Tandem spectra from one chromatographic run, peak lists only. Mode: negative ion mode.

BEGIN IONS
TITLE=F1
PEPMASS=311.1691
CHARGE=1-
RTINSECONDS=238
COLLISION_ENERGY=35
60.992 6
91.075 6
91.080 7
151.165 7
183.013 9
217.032 7
311.169 100
END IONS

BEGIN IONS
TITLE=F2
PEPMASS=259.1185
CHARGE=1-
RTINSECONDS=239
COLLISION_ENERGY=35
57.033 25
87.008 100
91.080 35
97.065 42
115.039 30
153.092 33
259.120 39
END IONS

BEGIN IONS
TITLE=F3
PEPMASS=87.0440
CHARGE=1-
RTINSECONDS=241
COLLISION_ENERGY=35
58.888 1
63.091 2
87.044 100
END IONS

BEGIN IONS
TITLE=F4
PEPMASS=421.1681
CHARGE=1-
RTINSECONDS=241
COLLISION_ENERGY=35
51.020 4
62.066 4
91.075 10
91.081 7
112.920 5
115.026 5
166.054 100
END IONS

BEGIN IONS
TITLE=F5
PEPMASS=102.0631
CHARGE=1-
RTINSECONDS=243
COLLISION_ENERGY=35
57.033 6
60.992 100
73.028 3
91.076 5
102.063 97
END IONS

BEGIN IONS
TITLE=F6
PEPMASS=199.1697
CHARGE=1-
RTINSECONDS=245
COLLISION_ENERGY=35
58.993 17
68.995 27
91.075 7
91.081 6
128.996 96
146.987 9
155.108 5
199.170 100
END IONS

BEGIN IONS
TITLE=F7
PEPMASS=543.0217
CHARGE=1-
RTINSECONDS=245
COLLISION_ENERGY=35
58.927 3
60.992 100
79.002 5
91.079 4
111.908 3
187.775 4
200.791 3
200.817 3
538.396 3
END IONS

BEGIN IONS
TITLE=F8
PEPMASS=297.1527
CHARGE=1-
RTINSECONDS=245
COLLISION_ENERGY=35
94.101 11
94.886 12
160.192 11
178.039 12
222.746 14
297.153 100
END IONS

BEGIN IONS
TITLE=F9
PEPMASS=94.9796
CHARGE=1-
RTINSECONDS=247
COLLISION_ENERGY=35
76.969 100
94.979 32
END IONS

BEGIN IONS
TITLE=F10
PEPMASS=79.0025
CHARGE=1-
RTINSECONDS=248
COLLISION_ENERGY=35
52.733 2
53.073 2
53.340 2
56.689 2
58.993 4
60.992 100
END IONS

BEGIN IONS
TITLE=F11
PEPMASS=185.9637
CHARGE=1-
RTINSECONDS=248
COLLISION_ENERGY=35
58.990 26
60.992 100
61.995 41
79.950 28
91.006 30
91.077 48
115.961 100
END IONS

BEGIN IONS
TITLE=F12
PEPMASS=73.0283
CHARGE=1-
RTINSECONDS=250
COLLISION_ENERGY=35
55.999 1
73.028 100
END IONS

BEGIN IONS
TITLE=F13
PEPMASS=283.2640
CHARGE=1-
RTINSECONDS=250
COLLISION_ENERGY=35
56.085 3
59.939 3
78.937 2
134.933 3
147.143 3
170.018 3
180.080 3
283.264 100
END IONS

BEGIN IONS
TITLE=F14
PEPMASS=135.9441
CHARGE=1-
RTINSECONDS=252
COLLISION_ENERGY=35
65.997 2
80.964 4
94.980 2
103.950 2
109.941 100
135.944 73
END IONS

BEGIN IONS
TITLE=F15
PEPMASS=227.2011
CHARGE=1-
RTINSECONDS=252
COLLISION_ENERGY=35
65.061 4
66.938 3
84.065 3
166.202 3
227.202 100
END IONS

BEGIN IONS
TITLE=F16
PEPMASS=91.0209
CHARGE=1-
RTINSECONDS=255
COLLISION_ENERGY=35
58.005 3
59.013 7
59.966 1
71.013 2
72.992 3
74.990 100
75.961 10
89.024 1
91.021 18
END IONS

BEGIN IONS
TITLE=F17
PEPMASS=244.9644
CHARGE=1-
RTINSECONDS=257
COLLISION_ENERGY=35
57.033 77
60.992 100
87.007 35
97.065 30
134.862 30
159.895 34
166.054 52
198.230 32
214.872 30
END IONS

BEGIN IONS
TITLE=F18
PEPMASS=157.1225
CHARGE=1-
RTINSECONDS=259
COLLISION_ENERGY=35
87.008 3
95.049 1
97.065 1
113.060 11
113.096 2
129.054 2
137.028 1
157.123 100
END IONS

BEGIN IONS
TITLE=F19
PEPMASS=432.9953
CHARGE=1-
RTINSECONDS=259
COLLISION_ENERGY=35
60.992 100
68.063 2
91.079 6
184.223 2
255.842 2
395.828 2
END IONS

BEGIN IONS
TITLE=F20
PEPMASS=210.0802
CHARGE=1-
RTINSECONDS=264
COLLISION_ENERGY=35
58.064 1
59.761 1
60.686 1
62.301 1
66.446 1
79.956 6
98.815 2
106.598 2
156.573 2
166.054 100
END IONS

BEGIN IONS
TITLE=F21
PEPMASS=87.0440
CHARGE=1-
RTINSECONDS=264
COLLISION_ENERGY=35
53.978 1
70.096 2
75.020 1
78.095 2
87.044 100
END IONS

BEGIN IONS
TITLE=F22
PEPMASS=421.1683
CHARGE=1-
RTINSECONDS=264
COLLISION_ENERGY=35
54.046 4
70.016 4
91.079 10
97.083 4
119.838 4
133.928 4
166.054 100
293.920 5
296.018 5
END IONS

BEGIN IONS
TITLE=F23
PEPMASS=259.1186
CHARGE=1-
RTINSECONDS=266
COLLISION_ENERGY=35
87.008 100
91.078 52
99.044 35
113.060 84
115.040 34
127.039 40
139.076 40
145.050 37
162.977 31
259.119 70
END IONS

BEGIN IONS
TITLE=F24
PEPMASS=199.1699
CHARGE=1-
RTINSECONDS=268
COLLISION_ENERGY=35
58.993 20
68.995 22
99.005 6
119.133 3
128.996 90
137.096 4
146.987 6
150.857 3
155.071 3
155.107 5
199.170 100
END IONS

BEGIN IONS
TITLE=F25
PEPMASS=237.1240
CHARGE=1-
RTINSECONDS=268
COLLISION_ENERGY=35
91.074 6
91.079 9
166.054 100
193.134 7
237.124 51
END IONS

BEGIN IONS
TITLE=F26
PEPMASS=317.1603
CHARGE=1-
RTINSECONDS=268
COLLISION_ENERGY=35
57.087 27
87.008 100
91.079 47
94.082 35
154.184 40
247.102 31
259.132 38
299.151 44
299.185 39
317.163 36
END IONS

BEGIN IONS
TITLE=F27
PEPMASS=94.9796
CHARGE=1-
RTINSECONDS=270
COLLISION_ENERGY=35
76.969 100
94.980 33
END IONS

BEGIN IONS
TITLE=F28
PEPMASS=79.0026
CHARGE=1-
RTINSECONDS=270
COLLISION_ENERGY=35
58.993 5
60.992 100
61.947 2
END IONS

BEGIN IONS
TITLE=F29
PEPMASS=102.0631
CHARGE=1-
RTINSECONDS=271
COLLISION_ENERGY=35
57.033 5
58.991 3
60.992 87
73.028 4
80.919 2
102.063 100
END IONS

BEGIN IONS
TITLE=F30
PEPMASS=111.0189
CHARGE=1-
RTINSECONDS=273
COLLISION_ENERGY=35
60.987 2
67.018 3
79.956 4
91.079 3
111.019 100
END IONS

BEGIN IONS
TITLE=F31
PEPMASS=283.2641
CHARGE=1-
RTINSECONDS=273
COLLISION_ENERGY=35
85.028 3
91.078 6
153.168 3
199.090 3
227.165 3
253.295 4
283.264 100
END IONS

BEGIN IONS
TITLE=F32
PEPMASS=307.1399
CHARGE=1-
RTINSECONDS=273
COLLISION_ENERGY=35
76.951 30
87.008 100
87.044 38
91.077 69
143.071 36
162.940 36
183.102 60
229.136 51
271.118 68
289.129 56
END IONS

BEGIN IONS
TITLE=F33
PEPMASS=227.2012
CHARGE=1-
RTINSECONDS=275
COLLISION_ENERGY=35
73.028 4
113.024 4
120.865 5
227.202 100
END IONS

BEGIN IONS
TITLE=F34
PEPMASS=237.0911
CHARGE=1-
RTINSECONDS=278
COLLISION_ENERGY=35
91.080 5
166.054 100
190.207 5
193.135 7
END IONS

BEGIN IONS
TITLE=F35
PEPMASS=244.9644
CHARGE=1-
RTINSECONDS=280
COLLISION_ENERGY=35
57.033 74
60.992 100
87.008 56
91.077 60
111.953 41
166.054 54
END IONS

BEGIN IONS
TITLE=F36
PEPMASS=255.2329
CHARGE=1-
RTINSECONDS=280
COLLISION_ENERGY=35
72.030 1
91.075 1
255.233 100
END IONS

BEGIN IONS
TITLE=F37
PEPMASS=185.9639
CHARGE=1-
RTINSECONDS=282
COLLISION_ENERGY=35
60.992 77
61.995 41
66.931 36
87.007 49
91.077 100
114.957 59
115.961 71
136.871 37
141.173 38
171.133 39
END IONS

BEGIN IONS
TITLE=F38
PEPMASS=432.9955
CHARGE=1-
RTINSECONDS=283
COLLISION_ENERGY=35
60.992 100
63.947 2
91.075 2
91.080 3
148.843 2
213.864 2
424.940 2
END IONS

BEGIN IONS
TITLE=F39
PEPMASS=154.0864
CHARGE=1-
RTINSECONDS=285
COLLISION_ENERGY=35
59.013 24
65.995 16
111.044 30
154.086 100
END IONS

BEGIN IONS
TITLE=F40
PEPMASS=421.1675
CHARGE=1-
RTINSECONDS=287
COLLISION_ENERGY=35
52.014 3
55.964 3
91.077 6
166.054 100
183.080 4
209.082 4
313.342 4
END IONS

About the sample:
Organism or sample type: Mus musculus
Acquired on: Thermo Q Exactive Orbitrap
Study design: Primary NK cells from human blood and mouse spleen were profiled by metabolomics either freshly isolated or after 3 days of IL-2/IL-15 culture. The design compares naive and cytokine-activated NK cells.
Run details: treatment: IL-2 and IL-15 stimulation; material: primary NK cells from spleen
Study: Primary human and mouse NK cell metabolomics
